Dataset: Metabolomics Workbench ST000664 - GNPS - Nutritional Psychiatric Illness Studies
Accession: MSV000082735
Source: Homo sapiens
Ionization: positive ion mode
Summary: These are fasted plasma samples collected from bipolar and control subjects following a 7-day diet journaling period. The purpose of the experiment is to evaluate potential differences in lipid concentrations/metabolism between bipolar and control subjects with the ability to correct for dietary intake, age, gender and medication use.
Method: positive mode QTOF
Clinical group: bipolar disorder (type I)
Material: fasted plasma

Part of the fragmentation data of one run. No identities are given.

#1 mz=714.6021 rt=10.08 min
Ion m/z;Relative intensity
135.117;20
147.115;29
149.133;18
159.118;11
161.133;22
163.148;13
165.161;12
175.144;18
189.166;16
191.181;12
205.195;16
213.167;16
215.178;16
217.194;11
229.194;13
233.228;26
243.211;33
247.254;14
257.226;22
259.247;28
273.255;20
287.269;22
325.294;15
367.336;225
368.171;16
368.339;18
369.350;999
385.344;158
441.332;12
551.500;21
579.470;25
696.605;16
714.601;468

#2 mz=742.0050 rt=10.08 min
Ion m/z;Relative intensity
341.308;29
342.308;25
439.411;31
440.416;41
468.416;10
468.449;14
495.439;5
576.835;6
577.854;246
659.926;133
706.672;334
724.685;6
739.612;8
742.002;999

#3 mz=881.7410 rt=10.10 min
Ion m/z;Relative intensity
121.100;15
123.116;16
135.115;17
149.132;26
163.147;14
177.161;17
181.084;12
189.163;14
197.080;341
198.083;78
217.193;13
231.101;13
237.111;34
251.135;21
263.129;16
504.470;13
510.365;14
535.456;12
578.427;13
599.495;25
600.509;17
601.497;21
714.545;13
782.608;21
799.674;999
821.659;14
846.682;38
863.819;19
864.693;397
864.826;18
878.903;13

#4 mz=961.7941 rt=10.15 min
Ion m/z;Relative intensity
59.063;120
876.715;23
901.679;115
902.687;13
903.749;6
952.739;19
958.684;6
961.793;999

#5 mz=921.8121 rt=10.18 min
Ion m/z;Relative intensity
203.180;18
227.181;15
239.238;14
263.239;16
269.228;22
293.228;39
294.232;24
311.238;77
312.242;51
313.276;64
314.279;35
337.277;27
338.279;14
339.294;13
573.487;14
574.486;21
575.504;712
576.507;999
577.520;19
578.518;32
599.502;107
600.508;181
601.520;19
602.521;36
621.489;34
622.491;71
623.505;136
624.508;277
647.504;150
648.508;360
649.524;28
650.523;78
886.736;30
903.848;16
904.748;376
918.810;62

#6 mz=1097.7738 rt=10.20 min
Ion m/z;Relative intensity
116.970;72
184.077;58
195.037;999
196.034;15
217.012;16
269.012;13
579.561;25
669.675;41
851.705;135
901.748;47
902.728;178
903.688;70
903.737;814
903.812;24
962.291;16
1037.737;34
1061.698;17
1097.763;817

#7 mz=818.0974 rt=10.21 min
Ion m/z;Relative intensity
184.078;99
250.248;48
252.237;21
252.270;124
252.290;31
509.442;64
509.465;59
516.525;76
516.861;39
517.427;30
518.523;999
519.471;30
519.559;20
520.533;54
520.544;59
521.456;50
523.453;30
523.477;79
536.540;40
537.485;101
537.513;30
544.539;61
544.566;20
545.452;71
546.567;109
551.512;71
573.494;62
575.495;31
577.503;42
579.528;31
633.587;22
760.569;36
782.699;97
800.759;123
800.799;189
800.842;37

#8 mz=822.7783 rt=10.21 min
Ion m/z;Relative intensity
211.206;12
239.236;16
263.238;18
264.240;19
265.249;13
313.274;23
314.278;14
493.425;29
520.444;19
521.452;143
522.459;329
523.465;513
524.474;520
525.478;484
547.473;245
547.725;10
548.474;749
549.479;999
550.490;418
551.495;487
552.505;36
553.511;44
575.502;147
576.505;481
577.511;709
578.521;190
579.525;257
603.533;11
604.540;34
605.541;51
607.554;13
633.584;15
787.708;11
805.717;64
820.106;37

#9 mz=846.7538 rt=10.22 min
Ion m/z;Relative intensity
95.087;16
121.102;19
123.117;19
135.117;23
149.133;16
211.206;16
219.211;20
237.222;64
239.237;42
245.227;42
263.237;132
265.253;36
285.243;21
311.258;55
313.274;69
319.264;29
337.274;32
339.289;35
499.447;15
523.470;19
545.454;25
547.467;738
549.483;999
551.021;39
551.507;89
571.654;23
573.482;946
575.497;970
577.075;19
577.514;170
601.514;684
603.530;153
811.715;109
829.724;469
844.041;83
846.747;530

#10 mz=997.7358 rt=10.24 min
Ion m/z;Relative intensity
116.969;67
195.036;999
313.257;35
339.287;43
575.498;29
624.490;38
649.518;232
650.519;308
651.535;294
652.537;547
674.524;28
696.520;29
697.530;33
698.513;77
851.693;62
877.732;29
892.824;43
937.733;34
977.780;39
980.766;114
980.811;61

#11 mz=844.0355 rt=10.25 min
Ion m/z;Relative intensity
184.084;53
250.253;231
252.266;47
263.257;42
267.237;32
544.542;999
544.595;31
545.471;107
546.561;168
547.475;61
549.489;15
570.579;47
572.546;16
572.574;368
573.511;141
575.530;31
605.569;32
826.785;66
826.838;85

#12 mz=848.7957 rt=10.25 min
Ion m/z;Relative intensity
237.221;16
238.225;12
239.237;19
261.221;13
262.226;13
263.237;33
264.240;26
265.249;17
312.262;12
313.272;30
314.275;30
339.286;13
524.472;13
525.478;12
547.471;120
548.475;343
549.481;584
550.489;757
551.493;800
552.506;148
553.508;148
573.487;238
574.489;770
575.494;999
576.506;633
577.508;739
578.521;77
579.524;99
601.517;59
602.521;213
603.525;307
604.535;35
605.538;54
813.714;80
831.732;311
846.029;63

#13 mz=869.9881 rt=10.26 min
Ion m/z;Relative intensity
262.249;53
265.268;98
267.207;63
285.231;51
313.274;145
523.478;232
524.473;123
549.434;51
549.496;237
551.501;999
569.469;78
570.569;79
571.457;72
571.476;79
575.510;64
578.517;92
579.517;79
596.460;127
597.464;58
597.488;448
598.494;121
598.577;67
599.497;201
601.525;60
603.523;128
603.561;94
604.539;135
612.582;81
624.502;82
811.598;47
811.658;62
852.651;64
852.713;168
852.871;48
853.720;152
866.961;65

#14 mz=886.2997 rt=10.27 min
Ion m/z;Relative intensity
263.254;17
264.268;35
265.270;24
563.502;67
564.505;79
565.509;49
573.482;19
574.485;41
575.498;76
576.505;97
577.507;92
578.519;22
579.516;22
580.829;49
581.833;624
582.839;48
586.496;22
587.593;24
589.506;22
598.494;20
599.499;39
600.504;87
601.506;72
602.527;40
603.507;14
603.531;28
612.513;25
612.878;19
613.888;356
839.724;13
867.836;191
868.734;21
868.798;22
868.834;89
869.746;46
886.292;999

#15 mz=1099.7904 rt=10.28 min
Ion m/z;Relative intensity
116.969;55
134.980;11
195.036;967
904.748;86
905.741;436
1099.784;999

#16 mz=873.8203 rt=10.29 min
Ion m/z;Relative intensity
135.118;22
163.149;26
239.237;35
243.211;48
245.227;37
261.222;118
262.225;61
263.238;103
264.241;51
265.253;32
313.275;91
314.278;46
317.248;26
319.263;23
337.274;40
338.278;25
339.290;65
340.294;41
526.471;27
549.489;36
550.492;70
573.486;506
574.489;684
575.500;802
576.503;999
577.517;483
578.519;646
599.502;696
600.505;990
601.520;311
602.520;523
603.535;32
604.538;74
838.735;227
856.743;929
870.972;101

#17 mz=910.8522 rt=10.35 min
Ion m/z;Relative intensity
201.163;37
203.179;38
262.253;123
264.269;44
269.226;46
285.221;41
287.238;68
299.236;38
313.272;44
327.291;54
337.272;27
339.289;80
563.500;203
565.515;113
577.516;488
587.495;30
589.518;817
591.534;505
601.515;54
603.535;39
611.501;443
612.602;199
613.518;122
623.499;283
625.515;180
628.604;52
630.616;127
637.517;322
639.532;28
651.530;42
828.711;253
875.744;49
892.845;999
893.756;536
903.744;60
907.876;64

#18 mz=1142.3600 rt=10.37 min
Ion m/z;Relative intensity
195.035;22
207.034;7
221.089;140
237.082;148
237.106;12
238.086;18
295.084;17
295.107;116
369.108;10
369.125;65
369.143;12
443.137;34
517.156;9
767.552;54
767.573;19
796.771;17
848.772;6
1142.374;999

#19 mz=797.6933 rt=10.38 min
Ion m/z;Relative intensity
211.207;12
239.238;17
495.438;28
496.442;46
523.471;582
524.475;999
551.503;260
552.507;576
579.538;12
580.537;33
795.179;16

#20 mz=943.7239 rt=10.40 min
Ion m/z;Relative intensity
88.077;29
113.110;16
264.269;20
333.279;27
334.280;14
575.498;17
578.533;20
602.533;18
604.543;19
614.615;24
615.626;15
628.531;12
644.540;19
646.556;11
670.532;17
854.732;22
908.849;13
925.890;21
926.682;13
926.787;999
943.711;498

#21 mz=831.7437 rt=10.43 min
Ion m/z;Relative intensity
184.072;6
239.242;10
263.237;6
313.291;7
534.482;21
536.503;6
536.532;6
547.454;6
549.490;285
551.504;151
551.538;8
575.501;372
577.455;6
577.517;209
577.570;6
603.523;15
603.549;30
770.543;7
813.712;12
813.763;7
814.725;7
827.710;34
827.772;10
829.030;10
829.066;7
831.737;999

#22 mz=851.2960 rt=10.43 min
Ion m/z;Relative intensity
239.236;21
240.241;13
263.236;11
265.253;16
313.275;15
314.275;13
548.477;14
549.485;156
550.491;402
551.496;541
552.503;347
553.511;272
554.511;85
575.503;212
576.507;639
577.510;999
578.517;530
579.526;335
580.523;119
603.534;28
604.537;49
605.541;95
606.543;33
833.743;26
834.755;24

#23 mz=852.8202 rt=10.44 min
Ion m/z;Relative intensity
549.476;26
550.491;179
551.491;418
552.498;588
553.503;492
554.511;262
555.517;173
575.502;32
576.508;254
577.510;672
578.513;999
579.518;908
580.525;363
581.534;187
604.541;21
605.535;31
606.547;69
607.531;18
607.558;44
817.732;27
835.748;48
850.025;25

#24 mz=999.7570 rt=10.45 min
Ion m/z;Relative intensity
83.085;53
100.114;305
116.969;33
142.112;68
142.121;31
143.119;48
195.035;999
311.241;31
575.513;74
577.533;132
578.521;53
601.518;124
602.512;32
603.513;99
603.543;43
604.514;167
604.570;43
605.533;86
606.537;141
607.542;87
631.470;33
652.515;34
652.551;67
653.547;72
654.562;160
697.549;46
698.517;35
854.720;77
879.724;104
879.755;234
894.851;53
904.737;196
918.301;40
939.755;617
982.662;41
982.798;41

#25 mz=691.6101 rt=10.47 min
Ion m/z;Relative intensity
123.115;17
135.116;26
136.119;15
147.116;16
148.121;31
161.128;22
162.136;37
163.142;14
166.169;12
175.152;24
175.170;15
189.160;24
191.169;18
193.200;12
203.182;21
216.187;20
217.191;12
219.207;13
229.196;15
230.202;24
234.229;23
243.218;15
244.219;25
257.224;17
258.229;25
259.231;18
260.247;23
274.251;17
287.279;17
314.294;14
369.352;264
370.355;874
371.357;999
372.362;393
674.599;40
691.609;560

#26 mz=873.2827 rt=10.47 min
Ion m/z;Relative intensity
239.238;40
262.224;52
263.238;79
265.258;55
269.224;45
287.234;62
313.278;79
339.285;82
551.492;191
551.511;138
552.491;59
552.510;192
552.534;58
573.482;254
573.529;37
574.490;182
575.503;999
576.511;460
576.544;48
577.515;431
578.513;136
599.499;607
600.502;359
600.532;88
600.617;60
601.521;426
602.527;209
603.530;49
838.735;62
855.739;167
855.770;54
855.893;36
856.711;63
856.746;286
857.714;58
857.743;63

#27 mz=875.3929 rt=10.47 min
Ion m/z;Relative intensity
95.087;12
121.102;13
123.117;11
135.117;14
239.237;30
245.226;24
247.242;14
263.237;75
264.240;24
265.253;49
266.256;15
313.274;45
314.276;15
319.262;18
337.275;16
339.289;41
340.292;16
551.497;11
573.485;31
574.490;32
574.654;13
575.498;990
576.502;655
577.514;868
578.517;593
599.594;11
600.588;14
601.514;999
602.518;678
603.533;197
604.534;189
839.744;19
840.751;48
857.756;100
858.758;256
872.982;42

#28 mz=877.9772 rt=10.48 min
Ion m/z;Relative intensity
239.236;13
240.239;12
263.236;24
264.240;29
265.248;33
266.255;22
313.274;11
314.277;17
339.287;13
340.291;16
341.293;10
575.500;144
576.505;522
577.509;922
578.515;999
579.523;757
580.527;600
601.516;113
602.520;457
603.524;852
604.527;793
605.539;114
606.540;106
842.752;48
860.766;272
874.974;39

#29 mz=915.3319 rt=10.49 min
Ion m/z;Relative intensity
59.063;21
608.893;12
609.866;97
610.871;789
611.878;813
612.885;548
613.891;220
614.893;35
912.393;18
915.329;999

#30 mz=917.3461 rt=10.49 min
Ion m/z;Relative intensity
610.899;38
611.878;210
612.882;999
613.889;772
614.895;131
615.895;12
914.402;31
917.340;768

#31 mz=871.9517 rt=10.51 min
Ion m/z;Relative intensity
250.255;125
252.268;69
524.467;23
549.499;41
550.474;29
550.490;58
551.501;29
552.503;103
571.478;41
572.464;47
572.576;999
573.501;71
574.500;156
574.594;479
575.493;56
575.510;68
576.503;65
591.537;24
592.605;24
597.484;57
598.465;42
598.497;54
598.601;64
599.516;27
600.518;112
600.580;42
600.612;157
600.641;27
601.517;58
820.677;115
820.707;21
854.730;98
854.773;43
854.815;60
854.839;156
868.933;51

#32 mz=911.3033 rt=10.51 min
Ion m/z;Relative intensity
590.508;6
605.839;21
606.846;218
607.850;279
608.860;232
609.864;192
610.868;145
611.883;99
612.881;55
613.897;22
908.363;8
911.310;999

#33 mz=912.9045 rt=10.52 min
Ion m/z;Relative intensity
203.180;19
262.254;40
264.270;124
269.227;24
287.238;43
327.290;21
339.290;25
392.389;11
565.521;25
577.521;24
589.521;45
591.535;410
599.502;16
601.522;12
603.534;43
607.854;23
608.860;153
609.865;181
610.871;142
611.504;24
611.877;109
612.606;70
612.882;59
613.518;127
613.888;25
614.623;158
615.533;20
625.519;120
627.534;26
628.600;22
630.619;41
632.636;12
639.533;42
894.863;999
895.773;135

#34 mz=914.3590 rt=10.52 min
Ion m/z;Relative intensity
264.272;15
591.536;33
592.538;31
593.545;16
607.859;11
608.859;97
609.865;882
610.873;999
611.879;762
612.884;425
613.889;200
614.513;12
614.890;21
615.631;15
895.867;82
896.837;13
896.873;28
911.381;18

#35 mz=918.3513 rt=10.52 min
Ion m/z;Relative intensity
611.893;46
612.884;254
613.889;999
614.897;260
615.894;20
915.403;27
918.347;794

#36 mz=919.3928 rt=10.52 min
Ion m/z;Relative intensity
612.886;67
613.890;677
614.894;999
615.898;97
916.409;18

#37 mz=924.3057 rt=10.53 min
Ion m/z;Relative intensity
201.162;34
203.181;42
265.253;23
267.211;33
269.227;38
285.222;60
287.237;51
293.226;28
295.242;27
311.237;52
313.262;95
339.292;81
341.304;100
577.519;939
579.535;835
601.522;31
603.533;606
605.551;622
613.891;33
614.896;48
623.504;491
625.517;509
627.536;143
651.534;425
889.761;38
907.774;528
921.837;47
924.311;999

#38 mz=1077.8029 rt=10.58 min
Ion m/z;Relative intensity
116.969;55
195.036;872
217.017;9
551.500;12
829.727;12
850.779;11
851.773;12
856.749;12
881.762;10
882.767;44
883.763;153
931.779;10
1017.631;9
1074.386;9
1077.798;999

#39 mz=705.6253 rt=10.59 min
Ion m/z;Relative intensity
59.064;341
59.077;58
147.121;55
149.137;18
161.131;19
175.148;20
184.066;41
185.105;41
195.032;21
215.171;88
215.188;22
217.184;44
233.223;69
233.250;92
259.242;170
273.251;87
287.265;255
313.298;106
369.341;396
369.353;999
688.552;158
705.634;685

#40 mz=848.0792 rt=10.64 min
Ion m/z;Relative intensity
184.074;24
252.266;33
313.275;24
547.467;77
547.479;82
547.489;19
548.457;29
548.487;96
548.530;29
548.581;196
549.484;501
550.489;326
550.516;96
551.506;190
551.524;109
573.486;69
573.515;30
574.481;289
574.581;74
574.600;39
575.464;20
575.503;999
576.487;122
576.507;301
576.531;66
577.509;260
577.553;33
601.502;40
602.513;91
603.554;71
723.328;33
829.713;24
830.708;47
830.736;83
830.833;458
